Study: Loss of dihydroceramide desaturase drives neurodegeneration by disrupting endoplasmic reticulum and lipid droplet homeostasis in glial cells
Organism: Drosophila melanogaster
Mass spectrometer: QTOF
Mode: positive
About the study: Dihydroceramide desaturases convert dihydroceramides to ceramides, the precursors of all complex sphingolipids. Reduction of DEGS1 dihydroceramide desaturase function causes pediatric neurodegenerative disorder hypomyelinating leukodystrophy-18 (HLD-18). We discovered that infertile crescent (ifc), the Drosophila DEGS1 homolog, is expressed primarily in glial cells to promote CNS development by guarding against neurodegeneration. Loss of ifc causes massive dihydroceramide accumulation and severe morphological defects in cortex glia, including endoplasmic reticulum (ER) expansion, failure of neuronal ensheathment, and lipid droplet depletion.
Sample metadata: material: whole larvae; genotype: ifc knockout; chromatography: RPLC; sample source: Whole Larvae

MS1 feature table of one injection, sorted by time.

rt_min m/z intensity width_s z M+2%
3.55 395.231 1.5e3 4 - -
3.56 339.253 4.7e3 5 1 -
3.56 357.275 4.1e3 5 1 -
3.56 588.829 1.8e3 29 - -
3.56 343.259 1.7e3 11 - -
3.56 808.753 1.3e3 25 - -
3.57 405.301 4.5e3 5 2 -
3.57 379.257 3.4e3 5 1 -
3.57 85.028 1.7e3 7 - -
3.58 429.302 3.0e3 6 2 -
3.58 136.063 2.0e3 29 - -
3.59 840.567 8.6e3 6 1 18
3.59 252.227 1.5e3 2 - -
3.60 383.288 1.3e3 4 - -
3.64 97.075 3.0e3 166 - -
3.67 158.961 5.6e3 237 - -
3.69 762.110 1.4e3 7 - -
3.69 490.337 1.5e3 26 - -
3.70 352.935 7.7e3 203 - -
3.70 417.334 1.7e3 7 - -
3.70 725.436 1.4e3 3 1 -
3.71 687.479 3.4e3 4 1 -
3.71 59.060 2.6e3 4 - -
3.71 542.185 2.5e3 6 1 -
3.71 431.348 2.3e3 6 - -
3.71 113.079 1.3e3 11 - -
3.71 403.314 1.3e3 5 - -
3.72 88.039 4.2e3 5 - -
3.72 388.207 2.2e3 5 1 -
3.72 211.205 2.0e3 4 - -
3.72 390.266 1.5e3 4 - -
3.72 368.260 1.3e3 73 - -
3.73 198.953 7.7e3 457 - -
3.73 326.233 3.7e3 5 - -
3.73 402.296 3.3e3 4 - -
3.73 459.307 2.8e3 6 1 -
3.73 564.168 2.7e3 6 1 -
3.73 740.131 2.0e3 6 1 -
3.73 95.085 1.6e3 5 - -
3.73 946.768 1.4e3 152 - -
